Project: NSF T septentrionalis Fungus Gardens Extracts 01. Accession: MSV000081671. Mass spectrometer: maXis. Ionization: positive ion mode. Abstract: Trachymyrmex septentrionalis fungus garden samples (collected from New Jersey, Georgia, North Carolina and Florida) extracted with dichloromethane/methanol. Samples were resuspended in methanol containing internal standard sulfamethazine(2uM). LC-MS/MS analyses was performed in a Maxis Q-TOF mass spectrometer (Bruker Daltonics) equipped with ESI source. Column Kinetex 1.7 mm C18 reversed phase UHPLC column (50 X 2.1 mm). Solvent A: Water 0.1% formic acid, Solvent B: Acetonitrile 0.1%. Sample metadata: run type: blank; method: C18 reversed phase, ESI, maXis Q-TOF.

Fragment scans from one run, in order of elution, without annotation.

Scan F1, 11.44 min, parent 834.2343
(221.0867,10), (225.0433,12), (239.0985,25), (281.0546,20), (285.0074,10), (299.0611,67), (300.0618,18), (301.0598,14), (355.0687,100), (356.0739,36), (357.0652,27), (359.0269,22), (360.0234,12), (361.0288,10), (371.1057,14), (373.0848,10), (374.0776,9), (415.0382,16), (429.0876,10), (579.3661,10), (705.4947,31), (706.5236,12)

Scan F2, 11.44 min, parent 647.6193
(189.1644,4), (247.2374,3), (263.2424,3), (269.2434,4), (282.2830,4), (333.1098,3), (362.3471,3), (364.3576,100), (365.3615,18), (365.3990,4), (366.3597,4), (377.1877,3), (600.5686,4), (643.5663,7), (644.5881,15), (644.6411,4), (645.5250,5), (645.6002,4), (647.6221,4)

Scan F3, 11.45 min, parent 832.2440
(221.0862,9), (225.0411,8), (239.0954,40), (240.0939,13), (281.0515,20), (285.0127,18), (299.0644,68), (341.0190,9), (344.9767,8), (355.0692,100), (356.0679,23), (357.0703,9), (358.0721,6), (359.0279,23), (360.0249,11), (370.1292,8), (371.1090,7), (373.0772,6), (415.0398,29), (418.9904,12), (429.0863,11), (706.5092,9)

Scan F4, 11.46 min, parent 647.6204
(182.1523,8), (247.2486,10), (267.2488,8), (282.2841,10), (308.3007,7), (310.3236,7), (364.3583,100), (365.3617,54), (366.3759,10), (371.2357,6), (387.3434,10), (388.3457,8), (413.2314,8), (418.3365,6), (532.5547,4), (617.4102,9), (618.5096,7), (644.5907,20), (644.6676,5), (645.5405,18), (647.6246,9)

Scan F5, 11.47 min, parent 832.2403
(221.0848,8), (225.0444,6), (239.0942,35), (266.9987,7), (281.0477,14), (285.0103,17), (299.0628,53), (300.0637,18), (341.0199,7), (344.9746,7), (355.0686,100), (356.0714,21), (357.0685,18), (359.0255,21), (373.0777,6), (415.0387,17), (417.0388,11), (429.0850,24), (430.0909,8), (503.1099,6), (705.5059,7), (706.5040,8)

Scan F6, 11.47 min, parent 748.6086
(195.0012,15), (227.2175,10), (364.3497,7), (381.2579,10), (453.2205,6), (486.3726,8), (489.3982,7), (498.3778,18), (510.0235,7), (552.5455,7), (577.5504,7), (598.4709,6), (615.4948,6), (634.4055,8), (677.6316,9), (686.5715,7), (705.4967,14), (706.5117,10), (745.4498,9), (746.5267,14), (746.5975,40), (748.6124,100)

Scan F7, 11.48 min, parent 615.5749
(288.0267,6), (299.0606,15), (301.0504,12), (306.0138,11), (311.3107,6), (330.2790,12), (332.2912,9), (333.3032,5), (344.9721,7), (355.0703,6), (357.0656,7), (375.0650,6), (399.7614,5), (403.9823,7), (534.9731,8), (559.5413,6), (584.5591,5), (601.4757,5), (612.5608,5), (613.3732,7), (613.5920,7), (615.5814,100)

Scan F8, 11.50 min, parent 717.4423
(173.1313,21), (263.2383,21), (305.1419,20), (327.0763,31), (342.2409,18), (436.3227,28), (437.2251,18), (438.4313,26), (441.3894,17), (453.2191,61), (456.3487,16), (461.1993,19), (481.8119,25), (484.3408,17), (577.5237,29), (579.3678,53), (620.4979,18), (646.5411,18), (705.4980,100), (706.5182,17), (715.5759,37), (717.4326,29)

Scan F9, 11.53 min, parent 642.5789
(182.1555,5), (211.0231,2), (247.2369,3), (278.1865,3), (310.2998,3), (336.3245,2), (362.3448,3), (363.2892,2), (364.3595,29), (364.4050,3), (365.3575,3), (366.3768,6), (386.3392,65), (387.3460,8), (388.3469,3), (405.3570,2), (475.4508,2), (639.6753,2), (640.6568,2), (642.5834,100)

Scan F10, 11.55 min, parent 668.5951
(226.0424,6), (230.0365,8), (264.1930,6), (282.2716,8), (341.0169,11), (359.0302,9), (360.0211,8), (360.0506,8), (364.3476,19), (364.4112,10), (365.3645,15), (365.4139,10), (386.3384,54), (387.3483,15), (400.2460,8), (431.0822,8), (467.2696,6), (566.4695,12), (665.5801,15), (666.5809,8), (666.6901,13), (668.5953,100)

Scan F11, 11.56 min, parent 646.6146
(282.2735,3), (364.3546,100), (365.3629,26), (386.3373,4), (387.3656,4), (388.3425,5), (643.5816,12), (644.5870,9)

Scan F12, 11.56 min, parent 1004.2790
(223.0633,13), (285.0087,15), (286.0078,11), (299.0612,43), (300.0621,17), (301.0600,21), (355.0693,100), (356.0707,64), (357.0672,68), (358.0670,26), (359.0269,33), (359.0659,12), (360.0290,21), (361.0269,30), (371.1010,38), (372.1028,24), (373.0990,50), (429.0868,25), (430.0907,31), (431.0844,36), (432.0893,18), (446.1214,10)

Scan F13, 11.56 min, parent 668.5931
(175.0593,5), (187.0824,9), (281.0461,7), (285.0076,5), (296.1997,7), (305.2467,7), (336.3273,6), (341.0270,9), (344.1647,5), (359.0289,17), (364.3617,24), (370.2971,5), (386.3391,62), (386.7679,5), (387.3486,5), (388.3731,5), (609.3926,5), (665.5598,14), (666.4081,7), (666.5669,18), (666.6104,10), (668.5993,100)

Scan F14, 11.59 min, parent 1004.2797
(285.0088,11), (298.0873,12), (299.0633,34), (300.0588,16), (301.0584,16), (355.0726,100), (356.0691,59), (357.0686,87), (358.0673,27), (359.0313,50), (360.0339,27), (361.0242,44), (371.1017,47), (372.1040,21), (373.0922,22), (374.0906,19), (429.0892,29), (430.0905,29), (431.0870,51), (432.0901,28), (445.1173,17), (448.1199,11)

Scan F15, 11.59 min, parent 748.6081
(167.9783,8), (207.0325,8), (217.1068,12), (245.1885,8), (246.1810,7), (313.2183,8), (353.2894,8), (364.3602,7), (377.3364,8), (484.3649,12), (486.4119,11), (488.3809,11), (536.8770,10), (579.3544,23), (602.5276,7), (628.4528,10), (677.6297,8), (705.5061,25), (745.5547,13), (745.6063,8), (746.5928,47), (748.6122,100)

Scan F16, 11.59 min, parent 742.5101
(233.1983,6), (236.1508,7), (237.1502,9), (459.3937,6), (474.3936,22), (475.3847,18), (476.3873,11), (482.3848,10), (483.3944,7), (499.3783,8), (500.3893,14), (501.3903,11), (502.3961,6), (595.3914,7), (599.5083,8), (657.5006,9), (738.5101,7), (738.6260,100), (739.6275,64), (740.4836,7), (740.6227,30), (742.5048,59)

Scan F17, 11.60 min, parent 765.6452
(236.1497,16), (237.1544,6), (453.2145,11), (480.3718,7), (481.3665,8), (498.3793,28), (499.3831,49), (500.3885,25), (501.3960,7), (502.4135,22), (579.3587,27), (580.3635,18), (705.4999,45), (706.5027,23), (706.6334,19), (707.5063,8), (707.6351,6), (727.4799,12), (761.6124,100), (762.6177,96), (763.6264,38), (765.6470,34)

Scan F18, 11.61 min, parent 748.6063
(176.0017,8), (199.1849,8), (223.1462,9), (253.1917,10), (425.2445,8), (486.3755,10), (488.3907,19), (489.3979,13), (494.3979,8), (498.3860,9), (583.3874,8), (619.5476,10), (623.5457,9), (673.4811,8), (688.6349,11), (705.5041,19), (705.5393,15), (738.5195,10), (745.5452,18), (745.6061,11), (746.5930,31), (748.6064,100)

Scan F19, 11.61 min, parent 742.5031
(205.1855,8), (236.1461,15), (237.1543,11), (357.0703,8), (364.3570,12), (450.3844,7), (456.3766,8), (474.3781,12), (475.3876,22), (476.3931,19), (482.3946,8), (499.3850,13), (500.3819,17), (501.4029,7), (577.5121,13), (599.4849,12), (657.4922,10), (738.6215,100), (739.4888,9), (739.6254,81), (740.6246,36), (742.5032,41)

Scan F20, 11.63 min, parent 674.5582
(172.0872,11), (173.0975,100), (175.1125,14), (269.1877,15), (291.2216,7), (295.3124,12), (309.2280,10), (344.2051,9), (364.3675,9), (392.3855,11), (393.3145,85), (508.4568,9), (589.4730,9), (611.3385,13), (615.5720,17), (616.5883,8), (617.5681,11), (640.9936,16), (661.4375,9), (671.5927,9), (672.5598,8), (672.6515,14)

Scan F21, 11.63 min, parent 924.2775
(217.1062,13), (223.0636,13), (225.0453,9), (227.0467,14), (285.0129,24), (299.0746,15), (301.0591,10), (355.0692,53), (356.0636,11), (358.0610,11), (359.0608,14), (361.0320,11), (373.0782,17), (415.0394,17), (429.0815,20), (445.1204,16), (474.9940,13), (477.0081,11), (503.1094,10), (921.7525,15), (922.0089,100), (922.7703,15)

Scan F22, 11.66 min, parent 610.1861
(225.0384,25), (226.0456,13), (239.0984,29), (268.9754,20), (281.0526,41), (285.0171,56), (286.0091,18), (286.9984,15), (299.0574,23), (301.0641,22), (302.0638,21), (344.9752,22), (355.0699,100), (356.0878,21), (357.0602,19), (359.0291,13), (373.0842,34), (400.9868,20), (402.9822,21), (418.9986,20), (554.4919,14), (608.6082,16)

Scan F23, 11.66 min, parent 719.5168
(327.0794,12), (328.0776,3), (337.2771,4), (364.3556,7), (453.2176,32), (454.2200,11), (467.2342,6), (579.3611,70), (580.3691,10), (593.3734,10), (623.5007,4), (705.5026,100), (706.5084,31), (717.4347,6), (717.5849,6), (719.5178,11)

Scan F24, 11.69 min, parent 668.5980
(203.1844,2), (225.0519,2), (283.2654,3), (305.2585,4), (306.2632,2), (349.2880,3), (355.0606,2), (364.3570,11), (365.3638,8), (372.1593,2), (372.2163,3), (374.0758,2), (386.3421,51), (387.3547,5), (388.3502,4), (459.2838,3), (475.2889,2), (485.3845,2), (665.5679,9), (666.5381,2), (666.8034,5), (668.5964,100)

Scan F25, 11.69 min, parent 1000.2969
(223.0704,14), (224.0738,12), (239.0940,22), (297.0833,16), (299.0633,28), (301.0648,12), (303.0258,10), (342.0161,10), (355.0682,100), (355.1120,10), (356.0696,16), (357.0846,16), (359.0305,39), (360.0327,35), (371.0995,22), (372.1086,14), (373.0898,16), (429.0896,55), (430.0923,22), (431.0924,14), (447.1015,10), (717.4209,10)

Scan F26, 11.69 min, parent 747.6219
(195.0152,15), (237.1575,11), (284.0987,12), (304.2657,13), (307.2106,13), (316.0670,10), (364.3691,21), (395.3148,12), (402.3026,11), (451.1476,11), (463.3735,18), (464.4484,15), (468.3675,13), (486.3745,12), (492.4594,12), (657.5168,14), (705.5071,27), (705.5519,15), (742.5215,11), (744.5019,12), (744.6263,10), (747.6279,100)

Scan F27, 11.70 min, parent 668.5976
(167.9960,2), (255.2147,3), (284.2827,3), (299.3039,2), (299.3383,3), (311.2980,4), (318.2359,2), (364.3579,17), (364.4241,2), (365.3574,4), (366.3641,4), (386.3419,52), (387.3438,19), (388.3633,4), (410.1953,3), (453.3368,3), (570.4739,2), (609.3564,2), (648.4346,2), (665.5693,4), (666.5721,6), (668.5970,100)

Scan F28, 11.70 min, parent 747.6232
(172.1062,14), (201.0379,12), (340.1819,13), (364.3612,16), (365.3783,13), (383.1426,12), (405.3582,14), (451.2272,11), (463.3692,23), (486.3636,11), (486.4030,12), (488.3874,11), (499.3877,16), (603.4952,14), (657.5257,12), (662.7822,16), (668.7015,11), (705.5039,33), (706.4920,11), (744.5093,20), (745.6133,10), (747.6304,100)

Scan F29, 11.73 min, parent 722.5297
(236.1704,3), (327.0838,13), (453.2190,40), (454.2219,8), (460.3601,12), (467.2330,4), (498.3797,5), (579.3600,60), (580.3685,20), (581.3687,5), (593.3748,8), (594.3748,9), (705.5009,100), (706.5028,40), (707.5095,9), (708.4996,3), (719.4881,4), (719.5324,4), (720.5156,8)

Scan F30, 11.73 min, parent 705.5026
(223.1455,11), (237.1608,11), (249.1649,37), (250.1721,11), (251.1844,29), (322.2353,9), (327.0812,28), (342.0385,9), (375.3086,91), (376.3120,27), (395.3294,9), (446.3526,23), (453.2245,100), (454.2260,18), (455.2283,17), (498.3720,13), (579.3577,78), (580.3681,35), (615.2812,14), (645.5402,24), (703.5808,19), (705.5009,100)

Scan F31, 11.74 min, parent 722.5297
(224.1486,4), (327.0811,23), (328.0836,9), (446.3347,4), (453.2174,21), (454.2256,9), (460.3665,16), (467.2350,5), (557.2632,4), (579.3618,92), (580.3627,27), (581.3801,10), (593.3815,19), (594.3822,6), (595.3888,5), (705.5041,100), (706.5085,49), (707.5164,24), (719.5295,15), (719.5927,3), (719.6926,3), (720.5284,14)

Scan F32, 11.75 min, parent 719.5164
(236.1535,6), (327.0766,7), (364.3560,6), (377.1956,7), (420.2990,5), (438.4317,12), (453.2149,31), (454.2205,23), (461.2100,6), (480.3633,5), (498.3904,8), (577.5267,8), (579.3619,76), (580.3654,15), (593.3759,40), (594.3734,9), (705.5033,100), (706.5068,22), (716.5955,5), (717.4469,24), (717.5923,6), (719.5139,39)

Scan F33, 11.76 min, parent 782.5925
(184.0733,88), (365.3678,3), (470.3504,4), (580.3669,9), (597.4911,8), (680.5332,4), (695.5261,100), (696.5242,41), (697.5317,17), (698.5422,8), (699.5666,5), (708.5472,9), (709.5612,6), (711.5484,4), (711.6076,3), (713.5505,5), (719.5067,6), (720.5306,5), (721.5189,6), (741.5074,4), (742.5467,4), (782.5950,39)

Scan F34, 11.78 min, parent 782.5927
(184.0738,82), (403.2670,3), (453.2538,3), (579.3622,4), (594.3853,6), (597.4831,7), (679.5314,5), (695.5257,100), (696.5259,40), (697.5336,11), (698.5364,6), (708.5485,16), (709.5489,8), (710.5749,5), (711.5301,5), (719.5233,3), (720.4995,6), (741.4991,15), (742.4952,5), (778.6613,4), (780.5967,3), (782.5925,30)

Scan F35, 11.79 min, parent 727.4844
(227.0255,2), (269.1817,2), (300.2809,2), (337.1641,2), (344.9947,2), (359.0373,3), (424.3033,2), (454.2168,2), (489.2631,2), (503.2676,2), (559.4476,2), (603.5089,2), (640.4285,2), (642.3726,2), (668.6132,3), (686.4329,2), (689.4015,2), (706.5109,2), (708.5093,3), (724.6027,7), (725.5928,5), (727.4858,100)

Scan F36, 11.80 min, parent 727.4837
(247.1883,1), (268.9889,1), (299.0595,1), (359.0307,3), (359.0739,2), (451.3508,1), (485.3958,1), (581.4034,1), (595.4849,1), (615.4788,1), (644.4894,1), (668.5925,2), (685.4322,1), (686.4500,1), (699.6725,1), (706.2553,2), (707.5083,4), (723.6406,1), (724.5976,2), (724.6309,2), (725.6099,2), (727.4838,100)

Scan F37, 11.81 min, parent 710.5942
(236.1488,19), (252.2688,5), (280.2687,5), (282.2700,6), (378.3088,6), (378.3453,10), (392.3292,5), (404.4498,7), (446.3474,27), (454.3460,11), (470.3607,15), (472.3647,58), (473.3593,8), (474.3774,44), (476.4024,7), (569.0403,6), (648.5884,6), (707.6584,6), (708.2413,8), (708.5823,57), (708.7587,8), (710.5971,100)

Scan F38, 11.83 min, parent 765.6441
(184.0701,3), (236.1484,20), (263.2408,4), (453.2227,5), (480.3633,10), (481.3742,14), (482.3717,11), (498.3835,45), (499.3851,62), (500.3909,39), (501.3918,7), (502.4122,28), (503.4189,6), (580.3685,9), (603.5300,3), (705.4949,3), (706.5108,4), (707.5195,4), (761.6111,98), (762.6179,100), (763.6248,63), (765.6397,63)

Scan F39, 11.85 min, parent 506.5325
(181.0825,9), (284.3342,9), (352.1947,11), (415.7996,7), (424.4542,100), (426.6893,5), (431.1266,5), (503.2925,7), (503.3503,9), (503.4603,8), (504.3303,8), (506.5278,32)

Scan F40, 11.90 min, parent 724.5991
(236.1620,17), (270.2428,11), (308.2523,13), (317.2083,22), (336.3162,11), (453.2150,23), (454.2236,22), (455.2304,12), (460.3570,13), (484.3706,12), (487.3109,13), (498.3895,15), (579.3677,71), (580.3677,33), (649.4273,11), (685.4308,13), (705.5026,66), (706.5024,29), (721.5149,11), (722.5309,17), (722.5917,100), (724.5951,32)

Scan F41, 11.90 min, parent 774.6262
(194.9994,7), (259.1476,4), (265.1740,4), (327.0804,5), (341.0255,6), (355.0690,13), (356.0751,5), (375.0803,4), (409.7714,5), (423.4706,5), (492.3604,5), (579.3983,6), (599.5381,5), (642.3259,4), (687.5444,5), (705.6947,4), (719.5184,17), (739.4357,11), (771.6091,7), (772.6220,10), (773.0532,6), (774.6268,100)

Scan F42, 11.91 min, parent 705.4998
(223.0666,52), (236.1488,61), (253.1941,40), (284.0430,46), (300.0638,40), (310.1572,43), (327.0869,52), (336.3260,50), (386.3380,68), (428.3393,39), (446.3463,69), (447.2898,39), (551.5168,43), (556.4437,51), (571.2755,42), (575.4897,46), (576.5229,44), (579.3657,100), (616.5474,40), (703.0087,61), (703.5659,54), (705.5046,57)

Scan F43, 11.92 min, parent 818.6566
(222.0091,10), (246.0897,9), (279.1685,17), (295.2289,10), (483.3426,10), (535.9689,14), (577.5122,12), (662.5393,19), (673.5501,15), (691.6743,9), (706.5114,9), (706.5555,9), (707.5101,19), (735.6573,10), (747.6425,9), (758.5995,44), (781.5653,9), (786.6855,9), (797.7037,9), (815.6804,9), (816.6612,13), (818.6567,100)

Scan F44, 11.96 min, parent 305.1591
(232.0917,13), (235.9055,12), (251.9153,10), (303.1418,12), (303.3119,11), (305.1567,100)

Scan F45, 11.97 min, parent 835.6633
(233.1788,11), (285.0206,12), (336.7843,12), (344.3117,11), (482.3685,10), (509.2771,20), (573.5118,9), (593.3674,10), (612.4061,13), (649.5142,9), (691.5500,10), (719.5425,11), (720.5311,10), (744.4933,17), (774.6594,14), (782.5882,15), (814.7234,15), (817.6715,15), (831.6371,12), (831.6839,12), (832.7183,12), (835.6689,100)

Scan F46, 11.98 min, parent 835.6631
(207.1014,14), (239.0930,12), (240.0882,12), (294.1429,14), (299.0625,18), (413.2196,13), (422.9877,13), (577.1871,11), (584.1994,11), (593.3631,12), (677.4832,11), (695.5299,20), (698.4944,9), (721.4716,11), (778.5494,11), (780.5317,13), (782.5990,29), (798.4432,9), (823.0739,15), (832.5704,11), (833.6245,13), (835.6699,100)

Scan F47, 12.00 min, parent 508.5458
(282.2744,6), (319.8037,10), (362.7915,6), (379.2836,12), (380.4590,8), (405.1514,8), (424.4547,18), (463.2482,10), (464.5289,10), (504.0078,6), (504.1791,6), (505.3530,8), (506.5276,8), (508.5445,100)

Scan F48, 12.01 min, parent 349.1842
(220.1772,6), (277.1185,5), (288.1466,8), (293.1523,6), (323.1761,12), (347.2564,7), (349.1860,100)

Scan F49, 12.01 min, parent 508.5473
(203.0212,12), (256.2661,8), (284.2963,17), (285.2972,10), (319.7945,10), (424.4532,26), (425.4429,5), (491.3333,9), (492.4420,9), (505.3284,21), (505.3650,9), (505.4731,7), (506.4729,11), (506.5315,15), (508.5417,100)

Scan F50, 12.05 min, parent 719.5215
(237.0880,6), (239.0806,7), (327.0814,25), (437.2039,18), (438.2081,9), (453.2279,15), (454.2162,7), (460.3621,7), (461.2020,22), (467.2341,13), (468.2380,6), (575.5054,9), (577.5191,44), (578.5278,17), (579.3658,15), (580.3701,10), (593.3797,37), (594.3821,13), (621.4903,6), (705.5019,6), (717.4467,100), (717.5910,11)

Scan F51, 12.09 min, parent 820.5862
(219.1064,14), (246.0896,93), (313.2711,15), (362.3333,14), (423.1881,15), (521.4771,16), (539.5431,18), (576.5060,30), (591.4808,15), (595.4010,17), (597.4600,17), (604.4806,14), (671.4999,16), (672.5238,23), (706.5225,17), (706.5595,15), (716.5829,15), (760.4865,13), (761.4974,16), (762.5084,48), (763.5171,33), (818.6498,100)

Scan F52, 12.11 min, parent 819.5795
(223.0969,17), (246.0878,100), (247.0929,24), (271.1443,17), (325.1877,14), (378.9891,14), (499.3723,17), (540.3825,17), (563.0898,14), (575.4968,22), (578.5270,16), (588.5098,14), (745.4902,18), (758.5962,22), (760.4907,22), (760.6076,72), (761.6054,16), (762.5125,70), (762.6129,20), (763.5132,21), (816.7736,15), (817.6910,17)

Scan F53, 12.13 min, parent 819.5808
(190.1216,11), (216.9250,10), (246.0896,40), (295.1170,8), (317.9674,8), (460.9992,9), (494.2054,10), (498.3777,11), (539.2612,13), (561.6997,9), (575.5073,12), (576.5056,14), (577.5224,15), (661.5472,10), (758.5974,8), (760.6064,93), (760.7036,12), (761.6166,100), (762.4953,16), (762.6385,25), (763.5247,10), (817.6422,18)

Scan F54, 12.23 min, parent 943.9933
(300.2847,19), (424.3881,14), (425.3727,20), (441.0439,18), (467.3736,15), (549.4878,14), (575.4311,14), (575.4916,16), (599.4990,15), (618.9206,14), (646.6384,17), (666.7176,15), (682.6306,92), (683.6396,76), (684.6585,26), (702.0019,22), (743.2202,19), (758.1426,18), (775.4675,18), (854.8017,21), (931.7838,15), (943.9911,100)

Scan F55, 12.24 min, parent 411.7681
(197.9988,8), (230.9327,9), (232.9457,9), (294.1594,9), (295.2842,10), (319.1937,22), (320.2176,7), (321.2075,11), (337.2013,100), (338.2133,17), (339.2195,19), (343.3151,13), (352.2191,7), (352.8484,9), (353.9984,8), (355.2147,24), (357.2306,16), (372.8650,9), (375.1291,7), (391.8231,8), (398.9052,7), (405.1241,7)

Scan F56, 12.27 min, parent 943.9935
(169.9194,11), (178.9749,10), (214.9171,14), (248.9075,11), (259.1539,10), (263.0336,14), (276.9574,16), (348.9217,10), (500.7790,11), (551.4330,17), (599.1651,12), (603.5929,14), (639.4922,20), (661.5358,10), (682.6459,22), (683.6372,16), (710.3085,15), (710.3935,13), (746.4620,11), (762.1147,15), (805.8997,11), (943.9891,100)

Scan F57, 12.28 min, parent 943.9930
(246.8589,11), (404.8116,12), (466.7660,20), (482.1447,10), (492.8474,12), (577.5209,12), (679.2051,12), (682.6346,11), (698.5218,14), (721.2734,15), (731.9496,11), (732.6516,11), (735.5540,11), (767.1306,14), (780.6002,9), (813.6638,10), (860.0898,10), (860.1421,10), (921.9996,12), (937.4097,10), (940.9721,10), (943.9929,100)

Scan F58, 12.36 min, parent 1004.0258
(214.9140,15), (230.8909,15), (243.9265,16), (246.8724,12), (248.8971,14), (252.9386,12), (255.9074,13), (354.8075,10), (455.7088,19), (480.9042,10), (506.8381,11), (559.0704,11), (817.5164,14), (895.5395,11), (897.5422,11), (943.9940,100), (944.1360,10), (944.2343,11), (944.9974,15), (945.0554,11), (945.9717,13), (987.1371,19)

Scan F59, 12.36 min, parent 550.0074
(214.9199,70), (250.9350,64), (294.9703,83), (320.3014,67), (326.0045,61), (360.1521,72), (366.9812,66), (378.2598,82), (397.9528,66), (413.2575,66), (416.2314,58), (417.3449,69), (419.2039,74), (430.9507,64), (435.7366,100), (468.7469,67), (470.8053,72), (474.6911,56), (500.2487,74), (531.3834,68), (545.9577,61), (548.0172,56)

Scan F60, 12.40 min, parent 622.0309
(220.8619,8), (312.9369,7), (345.7809,6), (354.9388,9), (359.7968,7), (382.2841,6), (431.4282,9), (438.7185,11), (445.2464,9), (463.0421,7), (472.7194,7), (475.3805,8), (496.8645,7), (514.6506,6), (514.8890,9), (540.0090,11), (542.0012,6), (542.1966,9), (568.6567,15), (581.1782,9), (603.1998,7), (622.0256,100)

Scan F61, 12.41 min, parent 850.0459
(262.8767,7), (301.1154,7), (347.0034,7), (369.1743,6), (416.8752,8), (474.8053,9), (560.9987,9), (569.7538,7), (570.8030,7), (614.0970,7), (615.8613,7), (621.5292,12), (635.6593,8), (668.8160,6), (689.6548,10), (748.9592,10), (808.0002,100), (808.3658,8), (809.0093,11), (809.9934,11), (810.0700,7), (817.9631,8)

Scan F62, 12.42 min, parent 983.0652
(217.8903,10), (267.9961,6), (323.9119,9), (346.9318,7), (413.0278,9), (525.8056,9), (622.2238,8), (690.5335,8), (704.5466,16), (713.8613,9), (738.1398,7), (753.6423,12), (755.4003,8), (758.0193,14), (793.5865,8), (810.7200,7), (810.8353,7), (835.4666,11), (853.9973,9), (857.7087,8), (922.0126,100), (923.0129,11)

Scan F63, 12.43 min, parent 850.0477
(283.0787,9), (287.9936,12), (371.1875,10), (448.8200,7), (583.8121,11), (616.7324,9), (629.5845,10), (655.9818,8), (677.9053,13), (689.7630,12), (692.5760,12), (723.1790,9), (727.8474,13), (772.6077,12), (805.4062,13), (806.6959,8), (807.9191,9), (808.0034,100), (808.1083,9), (809.0095,39), (819.5432,17), (837.3438,18)
